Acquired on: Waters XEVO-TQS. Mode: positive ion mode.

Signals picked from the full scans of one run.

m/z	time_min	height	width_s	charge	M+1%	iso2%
631.135	13.47	1.8e7	282	-	-	-
144.765	13.47	1.5e7	68	-	-	-
145.021	13.47	1.3e7	100	-	-	-
393.473	13.47	1.1e7	8	-	-	-
214.887	13.48	1.3e7	37	-	-	-
393.153	13.48	1.2e7	17	-	-	-
285.389	13.48	1.1e7	8	-	-	-
204.705	13.50	2.2e7	521	-	-	-
279.434	13.50	1.9e7	421	-	-	-
146.878	13.50	1.3e7	64	-	-	-
177.297	13.50	1.3e7	12	-	-	-
631.391	13.50	1.3e7	79	-	-	-
83.028	13.50	1.2e7	12	-	-	-
631.519	13.50	1.2e7	39	-	-	-
413.194	13.50	1.2e7	16	-	-	-
178.834	13.52	1.2e7	49	-	-	-
57.154	13.52	1.2e7	21	-	-	-
586.255	13.52	1.1e7	10	-	-	-
229.103	13.52	1.0e7	6	-	-	-
163.016	13.53	1.6e7	111	-	-	-
162.632	13.53	1.3e7	17	-	-	-
324.001	13.53	1.3e7	9	-	-	-
122.863	13.53	1.2e7	23	-	-	-
276.745	13.53	1.2e7	9	-	-	-
147.198	13.53	1.1e7	13	-	-	-
121.326	13.53	1.1e7	6	-	-	-
151.233	13.53	1.0e7	6	-	-	-
56.833	13.55	1.4e7	29	-	-	-
122.991	13.55	1.4e7	8	-	-	-
120.685	13.55	1.2e7	11	-	-	-
117.931	13.55	1.2e7	12	-	-	-
134.967	13.55	1.1e7	8	-	-	-
178.770	13.55	1.1e7	7	-	-	-
750.471	13.57	1.5e7	194	-	-	-
445.400	13.57	1.3e7	15	-	-	-
413.258	13.57	1.2e7	14	-	-	-
215.335	13.57	1.2e7	40	-	-	-
393.089	13.57	1.2e7	6	-	-	-
144.701	13.57	1.2e7	29	-	-	-
181.908	13.57	1.1e7	9	-	-	-
631.199	13.58	1.5e7	161	-	-	-
182.164	13.58	1.3e7	34	-	-	-
163.336	13.58	1.2e7	32	-	-	-
427.280	13.58	1.2e7	15	-	-	-
96.861	13.58	1.1e7	12	-	-	-
423.502	13.60	1.4e7	31	-	-	-
441.622	13.60	1.4e7	95	-	-	-
423.182	13.62	1.6e7	58	-	-	-
178.898	13.62	1.2e7	19	-	-	-
136.888	13.62	1.1e7	10	-	-	-
215.399	13.62	1.1e7	9	-	-	-
393.281	13.63	1.3e7	13	-	-	-
182.100	13.63	1.3e7	47	-	-	-
80.722	13.63	1.3e7	62	-	-	-
496.108	13.63	1.2e7	25	-	-	-
496.173	13.63	1.2e7	12	-	-	-
427.344	13.63	1.1e7	8	-	-	-
750.535	13.65	1.5e7	188	-	-	-
422.990	13.65	1.4e7	45	-	-	-
57.090	13.65	1.3e7	24	-	-	-
541.950	13.65	1.3e7	9	-	-	-
214.887	13.65	1.2e7	33	-	-	-
151.105	13.65	1.2e7	10	-	-	-
393.153	13.65	1.2e7	9	-	-	-
81.171	13.65	1.1e7	9	-	-	-
704.632	13.65	1.1e7	13	-	-	-
56.769	13.65	1.1e7	13	-	-	-
423.246	13.67	1.6e7	46	-	-	-
285.197	13.67	1.5e7	185	-	-	-
285.133	13.67	1.4e7	187	-	-	-
285.005	13.67	1.3e7	69	-	-	-
144.829	13.67	1.3e7	55	-	-	-
123.119	13.67	1.3e7	30	-	-	-
279.498	13.67	1.2e7	14	-	-	-
323.937	13.67	1.1e7	23	-	-	-
423.374	13.68	1.5e7	56	-	-	-
399.300	13.68	1.1e7	7	-	-	-
423.438	13.70	1.6e7	40	-	-	-
81.042	13.70	1.4e7	86	-	-	-
498.541	13.70	1.4e7	12	-	-	-
82.836	13.70	1.3e7	32	-	-	-
85.333	13.70	1.3e7	23	-	-	-
496.493	13.70	1.3e7	13	-	-	-
88.728	13.70	1.3e7	10	-	-	-
57.218	13.70	1.3e7	27	-	-	-
496.557	13.70	1.2e7	13	-	-	-
498.093	13.70	1.2e7	18	-	-	-
214.823	13.70	1.2e7	18	-	-	-
324.513	13.70	1.1e7	15	-	-	-
423.118	13.72	1.6e7	42	-	-	-
276.873	13.72	1.4e7	32	-	-	-
176.849	13.72	1.3e7	38	-	-	-
423.566	13.72	1.3e7	16	-	-	-
182.036	13.72	1.3e7	44	-	-	-
56.897	13.72	1.2e7	31	-	-	-
267.716	13.72	1.2e7	17	-	-	-
179.154	13.72	1.2e7	20	-	-	-
276.745	13.72	1.2e7	9	-	-	-
423.310	13.73	1.6e7	49	-	-	-
277.449	13.73	1.4e7	15	-	-	-
84.629	13.73	1.3e7	32	-	-	-
498.285	13.73	1.3e7	29	-	-	-
122.927	13.73	1.2e7	6	-	-	-
176.785	13.73	1.2e7	13	-	-	-
137.016	13.73	1.1e7	7	-	-	-
71.308	13.75	1.6e7	81	-	-	-
205.474	13.75	1.3e7	7	-	-	-
203.040	13.75	1.3e7	6	-	-	-
195.164	13.75	1.1e7	18	-	-	-
285.389	13.77	1.3e7	10	-	-	-
137.144	13.77	1.1e7	5	-	-	-
498.477	13.78	1.2e7	14	-	-	-
527.929	13.78	1.1e7	6	-	-	-
423.054	13.80	1.6e7	51	-	-	-
422.926	13.80	1.4e7	35	-	-	-
284.749	13.80	1.3e7	18	-	-	-
162.632	13.80	1.2e7	17	-	-	-
445.400	13.82	1.6e7	24	-	-	-
162.696	13.82	1.5e7	55	-	-	-
445.144	13.82	1.4e7	31	-	-	-
285.261	13.82	1.4e7	109	-	-	-
366.069	13.82	1.3e7	16	-	-	-
445.464	13.82	1.3e7	55	-	-	-
445.080	13.82	1.3e7	28	-	-	-
82.772	13.82	1.1e7	38	-	-	-
366.005	13.82	1.1e7	8	-	-	-
445.272	13.84	1.4e7	55	-	-	-
146.942	13.84	1.4e7	14	-	-	-
182.228	13.84	1.3e7	42	-	-	-
81.171	13.84	1.3e7	42	-	-	-
137.080	13.84	1.3e7	14	-	-	-
284.877	13.84	1.3e7	6	-	-	-
146.750	13.84	1.3e7	10	-	-	-
89.304	13.84	1.2e7	8	-	-	-
146.814	13.84	1.2e7	28	-	-	-
496.044	13.84	1.1e7	10	-	-	-
423.566	13.84	1.1e7	11	-	-	-
95.324	13.85	1.4e7	43	-	-	-
704.183	13.85	1.2e7	7	-	-	-
366.197	13.85	1.2e7	12	-	-	-
498.029	13.85	1.1e7	12	-	-	-
750.279	13.87	2.0e7	416	-	-	-
750.407	13.87	1.7e7	348	-	-	-
366.261	13.87	1.2e7	6	-	-	-
147.198	13.87	1.0e7	10	-	-	-
427.344	13.89	1.4e7	8	-	-	-
704.375	13.89	1.3e7	96	-	-	-
496.429	13.89	1.2e7	18	-	-	-
371.255	13.89	1.1e7	9	-	-	-
122.863	13.89	1.0e7	9	-	-	-
163.272	13.90	1.5e7	78	-	-	-
393.281	13.90	1.4e7	5	-	-	-
393.089	13.90	1.2e7	15	-	-	-
178.834	13.90	1.1e7	7	-	-	-
542.462	13.92	1.6e7	344	-	-	-
162.760	13.92	1.5e7	73	-	-	-
203.104	13.92	1.2e7	8	-	-	-
441.686	13.92	1.1e7	9	-	-	-
82.708	13.92	1.1e7	8	-	-	-
214.759	13.94	1.4e7	40	-	-	-
145.149	13.94	1.4e7	34	-	-	-
108.901	13.94	1.2e7	9	-	-	-
631.583	13.94	1.2e7	8	-	-	-
399.108	13.94	1.1e7	13	-	-	-
182.292	13.95	1.4e7	51	-	-	-
324.193	13.95	1.3e7	38	-	-	-
205.474	13.95	1.3e7	43	-	-	-
496.236	13.95	1.2e7	8	-	-	-
284.877	13.95	1.2e7	16	-	-	-
444.952	13.95	1.2e7	14	-	-	-
195.164	13.95	1.2e7	12	-	-	-
178.962	13.95	1.1e7	9	-	-	-
267.716	13.97	1.2e7	7	-	-	-
122.799	13.97	1.2e7	10	-	-	-
541.950	13.97	1.1e7	12	-	-	-
178.770	13.97	1.1e7	9	-	-	-
577.868	13.99	2.1e7	18	-	-	-
324.129	13.99	1.5e7	40	-	-	-
324.385	13.99	1.4e7	70	-	-	-
324.065	13.99	1.4e7	6	-	-	-
83.092	13.99	1.3e7	19	-	-	-
445.336	13.99	1.3e7	91	-	-	-
324.513	13.99	1.2e7	13	-	-	-
118.124	13.99	1.2e7	8	-	-	-
577.932	14.00	2.2e7	18	-	-	-
578.636	14.00	2.0e7	19	-	-	-
578.764	14.00	1.6e7	11	-	-	-
578.956	14.00	1.4e7	8	-	-	-
109.094	14.00	1.3e7	12	-	-	-
578.700	14.02	1.6e7	18	-	-	-
366.197	14.02	1.4e7	17	-	-	-
578.892	14.02	1.3e7	8	-	-	-
578.828	14.02	1.3e7	13	-	-	-
145.085	14.04	1.4e7	108	-	-	-
182.228	14.04	1.4e7	18	-	-	-
120.749	14.04	1.3e7	10	-	-	-
366.133	14.04	1.2e7	5	-	-	-
179.218	14.04	1.2e7	7	-	-	-
399.556	14.04	1.2e7	6	-	-	-
176.785	14.04	1.2e7	6	-	-	-
498.285	14.04	1.2e7	8	-	-	-
162.696	14.05	1.4e7	14	-	-	-
285.325	14.05	1.3e7	74	-	-	-
750.727	14.05	1.3e7	9	-	-	-
144.701	14.05	1.2e7	5	-	-	-
277.449	14.05	1.1e7	6	-	-	-
365.685	14.07	1.3e7	24	-	-	-
427.408	14.07	1.2e7	11	-	-	-
427.344	14.07	1.1e7	5	-	-	-
542.526	14.09	1.7e7	272	-	-	-
122.927	14.09	1.2e7	26	-	-	-
214.823	14.09	1.2e7	14	-	-	-
182.356	14.09	1.2e7	7	-	-	-
399.364	14.10	1.4e7	20	-	-	-
283.020	14.10	1.1e7	9	-	-	-
136.760	14.10	1.1e7	9	-	-	-
631.007	14.12	1.7e7	436	-	-	-
123.055	14.12	1.4e7	47	-	-	-
82.900	14.12	1.3e7	20	-	-	-
68.618	14.12	1.2e7	44	-	-	-
108.966	14.12	1.2e7	26	-	-	-
284.749	14.12	1.1e7	16	-	-	-
137.208	14.12	1.1e7	5	-	-	-
284.685	14.14	1.4e7	82	-	-	-
204.577	14.14	1.4e7	77	-	-	-
445.528	14.14	1.3e7	40	-	-	-
136.888	14.14	1.2e7	11	-	-	-
56.769	14.15	1.2e7	14	-	-	-
137.016	14.15	1.2e7	15	-	-	-
56.897	14.15	1.2e7	6	-	-	-
82.708	14.15	1.1e7	6	-	-	-
117.995	14.15	1.1e7	9	-	-	-
496.429	14.17	1.5e7	28	-	-	-
496.557	14.17	1.1e7	21	-	-	-
178.962	14.19	1.2e7	13	-	-	-
285.389	14.19	1.2e7	16	-	-	-
427.280	14.20	1.2e7	7	-	-	-
750.599	14.20	1.2e7	37	-	-	-
97.310	14.20	1.1e7	21	-	-	-
176.785	14.20	1.1e7	6	-	-	-
676.270	14.20	1.1e7	13	-	-	-
399.300	14.22	1.2e7	9	-	-	-
528.569	14.22	1.1e7	21	-	-	-
498.413	14.24	1.2e7	22	-	-	-
445.016	14.24	1.1e7	9	-	-	-
284.813	14.25	1.4e7	53	-	-	-
144.829	14.25	1.4e7	65	-	-	-
138.745	14.25	1.4e7	9	-	-	-
182.100	14.25	1.3e7	25	-	-	-
123.247	14.25	1.3e7	9	-	-	-
750.663	14.25	1.3e7	18	-	-	-
83.028	14.25	1.3e7	29	-	-	-
631.391	14.25	1.2e7	8	-	-	-
279.498	14.25	1.2e7	26	-	-	-
498.477	14.25	1.1e7	15	-	-	-
118.060	14.25	1.1e7	7	-	-	-
94.684	14.27	1.4e7	13	-	-	-
182.164	14.27	1.4e7	35	-	-	-
203.104	14.27	1.4e7	6	-	-	-
631.263	14.27	1.4e7	68	-	-	-
704.312	14.27	1.3e7	16	-	-	-
399.492	14.27	1.2e7	6	-	-	-
704.568	14.27	1.1e7	22	-	-	-
139.065	14.29	1.4e7	14	-	-	-
147.134	14.29	1.3e7	26	-	-	-
324.001	14.29	1.3e7	4	-	-	-
68.746	14.30	1.9e7	171	-	-	-
324.193	14.30	1.4e7	18	-	-	-
498.285	14.30	1.3e7	14	-	-	-
118.124	14.30	1.3e7	6	-	-	-
427.216	14.30	1.1e7	13	-	-	-
138.681	14.30	1.1e7	6	-	-	-
159.558	14.32	1.6e7	38	-	-	-
139.001	14.32	1.4e7	13	-	-	-
631.455	14.32	1.3e7	100	-	-	-
139.193	14.32	1.3e7	11	-	-	-
56.961	14.32	1.3e7	13	-	-	-
139.129	14.32	1.3e7	12	-	-	-
181.972	14.32	1.2e7	34	-	-	-
542.719	14.32	1.2e7	10	-	-	-
81.299	14.32	1.2e7	6	-	-	-
427.088	14.32	1.1e7	10	-	-	-
323.937	14.32	1.1e7	5	-	-	-
81.107	14.34	1.5e7	76	-	-	-
542.014	14.34	1.4e7	48	-	-	-
496.173	14.34	1.2e7	29	-	-	-
122.991	14.34	1.2e7	21	-	-	-
496.044	14.34	1.2e7	22	-	-	-
284.749	14.34	1.1e7	6	-	-	-
123.183	14.35	1.3e7	13	-	-	-
80.850	14.35	1.3e7	21	-	-	-
296.339	14.37	2.1e7	235	-	-	-
296.403	14.37	2.0e7	226	-	-	-
542.334	14.37	1.7e7	321	-	-	-
81.235	14.37	1.4e7	16	-	-	-
96.861	14.37	1.4e7	135	-	-	-
82.772	14.37	1.3e7	10	-	-	-
83.092	14.37	1.3e7	31	-	-	-
285.389	14.37	1.3e7	9	-	-	-
162.760	14.37	1.2e7	15	-	-	-
295.827	14.39	1.6e7	114	-	-	-
97.246	14.39	1.6e7	111	-	-	-
284.941	14.39	1.4e7	21	-	-	-
147.198	14.39	1.3e7	12	-	-	-
399.172	14.39	1.3e7	25	-	-	-
147.070	14.39	1.3e7	24	-	-	-
84.629	14.39	1.3e7	8	-	-	-
427.344	14.39	1.1e7	7	-	-	-
240.629	14.39	1.1e7	9	-	-	-
94.748	14.40	1.5e7	21	-	-	-
68.682	14.40	1.5e7	209	-	-	-
631.519	14.40	1.3e7	18	-	-	-
366.325	14.40	1.2e7	8	-	-	-
673.837	14.42	1.5e7	54	-	-	-
181.908	14.42	1.2e7	9	-	-	-
159.494	14.44	2.0e7	120	-	-	-
69.066	14.44	1.6e7	274	-	-	-
144.893	14.44	1.3e7	42	-	-	-
182.228	14.44	1.3e7	10	-	-	-
527.929	14.44	1.1e7	6	-	-	-
437.460	14.45	1.6e7	56	-	-	-
276.873	14.45	1.3e7	7	-	-	-
182.356	14.45	1.3e7	16	-	-	-
704.504	14.45	1.2e7	18	-	-	-
437.268	14.47	1.8e7	59	-	-	-
437.140	14.47	1.7e7	60	-	-	-
88.856	14.47	1.6e7	333	-	-	-
120.685	14.47	1.6e7	31	-	-	-
437.076	14.47	1.5e7	67	-	-	-
436.948	14.47	1.5e7	48	-	-	-
214.951	14.47	1.4e7	10	-	-	-
324.385	14.47	1.3e7	37	-	-	-
436.884	14.47	1.3e7	37	-	-	-
437.653	14.47	1.2e7	8	-	-	-
427.152	14.47	1.2e7	10	-	-	-
121.390	14.47	1.1e7	11	-	-	-
498.413	14.47	1.1e7	5	-	-	-
121.326	14.49	1.8e7	47	-	-	-
56.833	14.49	1.6e7	45	-	-	-
177.297	14.49	1.3e7	93	-	-	-
365.813	14.49	1.3e7	7	-	-	-
498.285	14.49	1.2e7	8	-	-	-
283.084	14.49	1.2e7	12	-	-	-
382.908	14.49	1.1e7	9	-	-	-
120.813	14.50	2.0e7	79	-	-	-
296.147	14.50	2.0e7	235	-	-	-
271.494	14.50	1.9e7	17	-	-	-
296.595	14.50	1.7e7	218	-	-	-
120.621	14.50	1.7e7	9	-	-	-
382.972	14.50	1.6e7	11	-	-	-
271.558	14.50	1.5e7	9	-	-	-
405.639	14.50	1.5e7	12	-	-	-
383.037	14.50	1.3e7	12	-	-	-
436.820	14.50	1.2e7	8	-	-	-
405.447	14.52	2.3e7	18	-	-	-
404.806	14.52	2.0e7	13	-	-	-
405.575	14.52	1.9e7	13	-	-	-
404.742	14.52	1.7e7	13	-	-	-
147.006	14.52	1.5e7	18	-	-	-
57.154	14.52	1.4e7	101	-	-	-
165.065	14.52	1.2e7	5	-	-	-
146.942	14.52	1.2e7	9	-	-	-
165.193	14.52	1.2e7	8	-	-	-
295.891	14.54	1.8e7	212	-	-	-
366.133	14.54	1.6e7	29	-	-	-
437.204	14.54	1.6e7	61	-	-	-
437.524	14.54	1.5e7	54	-	-	-
405.703	14.54	1.3e7	5	-	-	-
179.090	14.54	1.2e7	11	-	-	-
276.809	14.54	1.2e7	12	-	-	-
176.721	14.54	1.1e7	5	-	-	-
205.409	14.55	2.1e7	333	-	-	-
270.662	14.55	2.1e7	15	-	-	-
89.048	14.55	1.9e7	398	-	-	-
88.920	14.55	1.8e7	349	-	-	-
89.112	14.55	1.8e7	345	-	-	-
88.792	14.55	1.7e7	338	-	-	-
383.165	14.55	1.5e7	11	-	-	-
80.978	14.55	1.5e7	94	-	-	-
383.101	14.55	1.5e7	10	-	-	-
383.293	14.55	1.5e7	15	-	-	-
164.937	14.55	1.4e7	6	-	-	-
383.421	14.55	1.4e7	13	-	-	-
445.272	14.55	1.4e7	41	-	-	-
383.357	14.55	1.3e7	11	-	-	-
95.324	14.55	1.3e7	8	-	-	-
57.218	14.55	1.2e7	10	-	-	-
82.964	14.55	1.2e7	35	-	-	-
117.867	14.55	1.2e7	7	-	-	-
121.262	14.57	1.8e7	95	-	-	-
542.398	14.57	1.7e7	320	-	-	-
437.012	14.57	1.7e7	57	-	-	-
177.105	14.57	1.6e7	128	-	-	-
383.229	14.57	1.3e7	13	-	-	-
118.124	14.57	1.2e7	11	-	-	-
70.603	14.57	1.2e7	13	-	-	-
120.749	14.59	1.9e7	39	-	-	-
704.375	14.59	1.4e7	34	-	-	-
82.772	14.59	1.1e7	7	-	-	-
366.069	14.60	1.6e7	39	-	-	-
